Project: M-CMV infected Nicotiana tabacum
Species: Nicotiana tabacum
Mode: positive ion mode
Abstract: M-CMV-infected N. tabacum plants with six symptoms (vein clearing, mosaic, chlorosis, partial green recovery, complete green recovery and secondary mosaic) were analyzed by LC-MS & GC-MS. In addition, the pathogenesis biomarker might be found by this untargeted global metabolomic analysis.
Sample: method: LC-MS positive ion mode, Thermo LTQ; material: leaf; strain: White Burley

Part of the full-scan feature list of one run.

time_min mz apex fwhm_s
5.17 925.3 2.0e4 4
5.17 984.8 1.9e4 3
5.17 927.5 1.8e4 6
5.17 553.5 1.6e4 2
5.17 904.1 4.8e4 6
5.18 216.2 3.1e4 6
5.18 342.2 2.7e4 3
5.18 228.2 2.3e4 4
5.18 284.3 2.1e4 4
5.18 951.9 1.9e4 4
5.18 993.7 1.6e4 2
5.18 359.3 1.4e4 6
5.18 259.4 1.4e4 7
5.18 711.6 1.3e4 4
5.19 667.1 6.7e4 3
5.19 238.1 5.4e4 2
5.19 387.4 3.3e4 3
5.19 768.3 3.3e4 5
5.19 699.5 3.2e4 2
5.19 413.3 3.0e4 3
5.19 246.2 2.2e4 5
5.19 684.4 2.1e4 3
5.19 853.1 2.0e4 6
5.19 670.2 1.8e4 4
5.19 681.5 1.8e4 4
5.19 789.8 1.7e4 3
5.19 717.5 1.6e4 5
5.19 638.4 1.4e4 3
5.19 404.0 6.5e4 2
5.19 464.2 5.1e4 2
5.19 409.4 4.8e4 2
5.19 469.6 4.6e4 2
5.19 229.2 4.2e4 3
5.19 407.5 2.8e4 5
5.19 773.7 2.4e4 4
5.19 675.7 2.1e4 5
5.19 765.7 1.9e4 2
5.19 721.4 1.8e4 3
5.19 319.3 1.7e4 5
5.19 233.1 1.5e4 3
5.20 310.3 6.0e4 2
5.20 243.4 4.0e4 3
5.20 489.4 2.3e4 2
5.20 191.2 1.7e4 5
5.21 370.1 4.3e4 3
5.21 219.3 1.5e4 4
5.21 92.2 1.4e4 9
5.22 766.4 2.4e4 6
5.22 987.9 2.3e4 3
5.22 368.6 2.1e4 4
5.22 349.4 1.8e4 5
5.22 979.8 1.8e4 2
5.22 852.5 1.4e4 3
5.22 851.5 1.4e4 4
5.22 457.3 4.6e4 2
5.22 344.3 3.8e4 3
5.22 478.3 3.3e4 2
5.22 728.2 2.9e4 2
5.22 794.9 2.3e4 2
5.22 236.2 2.2e4 4
5.22 863.1 1.8e4 9
5.22 775.3 1.4e4 5
5.22 739.4 1.4e4 3
5.23 374.2 5.1e4 3
5.23 379.4 4.0e4 2
5.23 724.3 3.0e4 4
5.23 862.7 2.8e4 13
5.23 456.7 2.7e4 2
5.23 381.4 1.7e4 5
5.23 977.5 1.5e4 7
5.23 906.7 1.4e4 3
5.24 376.4 6.5e4 2
5.24 378.1 6.2e4 3
5.24 828.2 3.6e4 4
5.24 833.6 3.5e4 2
5.24 397.2 3.3e4 1
5.24 375.3 2.7e4 6
5.24 905.3 2.6e4 7
5.24 767.6 2.3e4 10
5.24 383.3 2.3e4 2
5.24 267.3 2.1e4 6
5.24 351.4 1.9e4 3
5.24 382.4 1.6e4 9
5.24 336.4 1.5e4 10
5.24 645.4 5.9e4 2
5.24 667.6 4.0e4 2
5.24 321.4 2.8e4 5
5.24 993.3 2.5e4 2
5.24 291.3 2.5e4 2
5.24 623.5 2.3e4 2
5.24 363.4 2.3e4 2
5.24 990.8 2.1e4 4
5.24 989.7 1.8e4 2
5.24 93.9 1.8e4 3
5.24 486.3 1.5e4 6
5.24 812.6 1.5e4 11
5.24 521.3 1.5e4 5
5.24 735.8 1.5e4 9
5.24 755.2 1.4e4 8
5.25 330.3 5.2e4 2
5.25 683.2 4.1e4 2
5.25 335.4 2.9e4 5
5.25 193.2 2.3e4 6
5.25 262.2 2.0e4 7
5.25 882.7 1.5e4 5
5.26 729.5 6.7e4 2
5.26 857.7 3.4e4 5
5.26 315.3 2.9e4 5
5.26 354.4 2.2e4 8
5.26 260.2 2.1e4 10
5.26 855.9 2.1e4 2
5.26 104.9 1.9e4 5
5.26 507.5 1.7e4 6
5.26 763.9 1.7e4 4
5.26 622.6 1.6e4 4
5.26 923.8 1.6e4 3
5.26 725.3 1.4e4 3
5.26 214.3 1.4e4 7
5.26 483.4 3.1e4 2
5.26 769.0 2.8e4 3
5.26 308.2 1.5e4 2
5.27 356.2 5.1e4 2
5.27 306.2 4.7e4 2
5.27 384.2 4.2e4 4
5.27 856.6 3.6e4 2
5.27 905.0 3.3e4 6
5.27 663.3 1.9e4 3
5.27 927.0 1.7e4 3
5.27 241.3 1.5e4 6
5.27 915.7 1.4e4 3
5.28 355.2 5.4e4 5
5.28 768.2 3.0e4 6
5.28 718.0 2.3e4 2
5.28 665.7 2.2e4 2
5.28 636.5 1.9e4 2
5.28 738.3 1.8e4 5
5.28 499.9 1.6e4 4
5.28 675.5 3.5e4 2
5.28 497.5 2.6e4 2
5.28 723.6 2.1e4 6
5.28 196.4 1.3e4 3
5.29 904.0 5.7e4 9
5.29 700.5 4.3e4 5
5.29 676.4 2.6e4 2
5.29 389.4 2.0e4 3
5.29 946.2 1.7e4 3
5.29 722.9 1.3e4 7
5.30 159.0 4.1e4 22
5.30 929.8 3.3e4 2
5.30 334.2 1.8e4 3
5.30 641.8 1.8e4 4
5.30 877.8 1.7e4 8
5.30 679.6 1.7e4 5
5.30 917.4 1.3e4 3
5.30 879.6 5.8e4 4
5.30 526.6 5.2e4 2
5.30 527.6 3.6e4 2
5.30 882.1 2.4e4 9
5.30 535.3 2.0e4 2
5.30 643.8 1.8e4 7
5.30 283.4 1.7e4 15
5.30 226.3 1.6e4 3
5.30 961.9 1.6e4 3
5.31 743.6 6.8e4 2
5.31 327.3 4.7e4 3
5.31 255.4 4.5e4 2
5.31 312.1 4.0e4 3
5.31 996.7 2.5e4 5
5.31 276.1 2.4e4 6
5.31 256.3 1.9e4 4
5.32 294.2 6.9e4 3
5.32 317.3 3.4e4 2
5.32 277.4 3.1e4 2
5.32 605.1 1.9e4 3
5.32 623.1 1.8e4 3
5.32 848.7 1.8e4 3
5.32 606.3 1.5e4 3
5.32 594.2 4.0e4 2
5.32 570.5 3.0e4 4
5.32 576.7 2.0e4 3
5.32 995.6 1.9e4 5
5.32 592.9 1.6e4 3
5.32 586.9 1.6e4 2
5.33 687.4 2.8e4 2
5.33 602.3 1.5e4 3
5.34 522.8 5.6e4 2
5.34 880.7 5.6e4 4
5.34 306.2 5.5e4 2
5.34 292.6 2.7e4 2
5.34 859.7 2.3e4 8
5.34 413.1 2.2e4 2
5.34 599.3 1.9e4 5
5.34 594.7 1.9e4 4
5.34 853.3 1.6e4 9
5.34 440.4 1.6e4 3
5.34 581.9 1.4e4 4
5.34 615.3 1.4e4 8
5.35 307.2 3.4e4 2
5.35 321.6 3.3e4 5
5.35 902.8 2.2e4 4
